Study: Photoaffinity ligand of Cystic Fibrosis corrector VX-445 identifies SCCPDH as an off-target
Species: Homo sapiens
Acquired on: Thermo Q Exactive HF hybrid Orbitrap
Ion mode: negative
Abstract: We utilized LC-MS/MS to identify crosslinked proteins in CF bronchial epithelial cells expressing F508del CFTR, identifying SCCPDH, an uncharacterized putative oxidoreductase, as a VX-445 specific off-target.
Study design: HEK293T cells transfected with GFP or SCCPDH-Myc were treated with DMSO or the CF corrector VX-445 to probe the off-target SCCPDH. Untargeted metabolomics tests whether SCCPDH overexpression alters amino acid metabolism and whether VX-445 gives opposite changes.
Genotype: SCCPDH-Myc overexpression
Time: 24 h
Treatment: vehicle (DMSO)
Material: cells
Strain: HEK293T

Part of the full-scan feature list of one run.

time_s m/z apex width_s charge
100 106.041 2.2e5 1 -
100 101.024 1.5e5 4 -
100 160.069 4.0e4 4 -
101 405.017 4.6e4 63 -
101 131.071 2.2e5 8 1
101 831.597 2.6e4 9 -
101 307.002 2.6e4 19 -
101 204.989 2.3e4 27 -
101 332.998 2.3e4 14 -
101 797.606 4.1e4 9 -
101 533.042 2.3e4 23 -
102 245.103 1.6e5 6 1
102 351.009 4.3e4 41 -
102 165.055 2.8e4 4 -
102 335.013 2.5e4 21 -
102 417.017 2.4e4 20 -
102 164.035 6.0e4 5 -
102 742.541 4.7e4 6 1
102 447.027 2.7e4 25 -
102 700.530 2.6e4 8 1
102 467.014 2.4e4 27 -
103 777.550 2.3e4 9 1
103 185.962 3.1e4 3 -
103 73.029 9.2e4 4 -
103 716.525 5.0e4 5 -
103 71.014 3.8e4 4 -
103 307.176 3.0e4 4 -
103 804.578 1.3e5 11 1
103 172.097 4.3e4 5 -
103 144.923 3.1e4 24 -
103 95.025 3.1e4 9 -
104 106.041 8.2e4 2 -
104 337.029 3.4e4 16 -
104 215.092 3.0e4 7 -
104 744.557 2.5e4 6 -
104 830.594 4.9e4 10 -
104 243.078 3.6e4 8 -
104 383.015 3.6e4 33 -
104 451.039 2.5e4 46 -
104 391.290 2.4e4 3 -
104 192.989 3.3e4 64 -
104 251.131 2.5e4 3 -
105 154.992 3.1e4 48 -
105 187.061 1.4e5 5 -
105 106.041 6.5e4 1 -
105 231.081 4.7e4 4 -
105 219.087 4.2e4 4 -
105 415.021 3.1e4 27 -
105 519.026 2.8e4 11 -
105 212.997 2.6e4 2 -
105 323.013 5.9e4 26 -
105 170.987 5.7e4 45 -
105 145.051 5.1e4 4 -
105 87.045 4.6e4 4 -
105 231.087 3.2e4 5 -
105 243.087 2.9e4 5 -
105 203.092 2.5e4 5 -
105 136.862 2.4e4 4 -
105 129.019 7.9e4 7 -
105 99.045 4.5e4 5 -
105 125.060 3.4e4 4 -
106 83.025 1.9e5 4 -
106 146.057 6.9e4 6 -
106 199.007 4.8e4 4 -
106 323.107 3.7e4 4 -
106 229.072 3.2e4 7 -
106 274.996 2.3e4 24 -
106 285.001 4.4e4 8 -
106 136.862 3.7e4 3 -
106 301.012 2.7e4 21 -
106 495.029 2.5e4 15 -
106 187.941 8.3e4 8 -
106 273.098 3.3e4 5 -
106 248.095 3.2e4 4 -
106 229.134 2.6e4 5 -
106 513.176 9.5e4 5 -
106 313.081 8.0e4 7 -
106 433.011 4.2e4 22 -
106 527.035 2.5e4 12 -
106 252.990 2.3e4 29 -
107 490.188 1.9e5 3 -
107 553.213 1.2e5 4 1
107 503.195 7.6e4 4 1
107 267.075 4.2e4 6 -
107 96.960 3.6e4 4 -
107 782.639 3.2e4 5 -
107 232.932 3.1e4 7 -
107 201.103 2.3e4 3 -
107 291.099 2.4e5 4 1
107 171.011 9.8e4 4 -
107 202.087 7.1e4 4 -
107 747.568 5.9e4 5 1
107 267.010 4.6e4 10 -
107 124.991 3.5e4 5 -
107 305.003 2.7e4 19 -
107 269.005 2.3e4 22 -
107 528.273 2.3e4 3 -
107 345.018 7.8e4 5 -
107 82.954 7.7e4 6 -
107 283.067 3.6e4 5 -
107 211.105 3.5e4 4 -
107 483.009 3.4e4 34 -
107 84.951 3.3e4 5 -
107 563.016 2.7e4 16 -
107 220.988 2.4e4 6 -
107 440.998 2.3e4 8 -
108 115.003 6.8e4 6 -
108 506.289 6.6e4 3 1
108 317.007 4.5e4 20 -
108 759.278 3.6e4 3 1
108 308.089 3.5e4 3 -
108 257.005 3.1e4 20 -
108 432.027 3.1e4 4 -
108 212.998 2.8e4 2 -
108 514.180 2.6e4 4 -
108 249.019 2.5e4 8 -
108 493.013 2.5e4 13 -
108 791.216 2.4e4 4 1
108 197.093 2.3e4 5 -
108 281.070 8.9e4 5 -
108 319.002 4.2e4 39 -
108 235.003 3.9e4 8 -
108 302.991 3.7e4 7 -
108 299.016 3.7e4 9 -
108 451.002 3.6e4 30 -
108 180.033 3.5e4 4 -
108 153.981 3.1e4 5 -
108 331.023 2.6e4 15 -
108 499.020 2.3e4 25 -
108 252.994 3.3e4 7 -
108 343.070 2.8e4 4 -
108 526.166 3.4e4 4 -
109 438.167 7.9e4 3 1
109 391.024 2.4e4 8 -
109 203.111 4.5e4 5 -
109 204.981 3.6e4 7 -
109 74.025 3.0e4 5 -
110 375.157 3.4e4 6 -
110 117.928 2.5e4 24 -
110 158.082 5.1e4 5 -
110 136.862 4.3e4 11 -
111 170.045 4.3e4 3 -
111 160.841 4.8e4 3 -
112 162.838 4.6e4 3 -
112 106.040 1.0e5 1 -
112 249.134 3.0e4 4 -
112 413.005 2.3e4 30 -
113 144.066 6.0e4 4 -
113 342.088 4.0e4 9 -
113 173.045 3.8e4 5 -
113 130.058 8.7e4 15 -
113 187.860 1.1e5 2 -
113 189.858 6.2e4 2 -
113 141.867 3.8e4 2 -
113 143.864 2.4e4 2 -
114 197.807 5.3e4 3 -
114 195.810 3.6e4 3 -
114 199.805 2.9e4 2 -
114 201.996 4.1e4 5 -
115 106.040 5.3e4 1 -
115 233.934 5.7e4 4 -
116 216.944 3.7e4 5 -
116 110.975 2.6e5 12 -
116 99.009 9.0e4 4 -
116 236.093 8.5e4 8 -
116 185.006 2.3e4 6 -
116 171.066 6.6e4 5 -
117 243.906 3.8e4 5 -
117 127.076 2.7e4 4 -
117 186.905 2.6e4 12 -
117 298.930 5.0e4 6 -
117 178.050 9.1e4 6 1
117 243.892 4.3e4 2 -
118 438.027 2.9e4 9 -
118 241.891 2.5e4 2 -
118 244.903 2.3e4 9 -
118 246.895 1.0e5 9 -
118 165.019 6.7e4 2 -
118 89.024 1.8e5 2 -
118 244.897 1.4e5 9 -
118 245.903 1.1e5 3 -
118 195.953 4.7e4 8 -
118 241.905 2.4e4 5 -
119 239.904 1.9e5 10 -
119 228.990 2.3e4 5 -
119 242.899 7.5e4 9 -
119 161.913 7.4e4 8 -
119 248.922 8.5e4 13 -
119 165.019 5.4e4 1 -
119 316.921 3.0e4 11 -
120 159.886 4.3e4 11 -
120 336.879 3.4e4 7 -
120 103.920 2.0e5 6 -
120 89.024 1.7e5 2 -
120 213.916 7.5e4 10 -
120 240.902 2.5e5 9 1
120 137.035 1.3e5 8 1
120 93.046 7.6e4 8 -
120 247.898 5.4e4 8 -
120 265.912 2.8e4 8 -
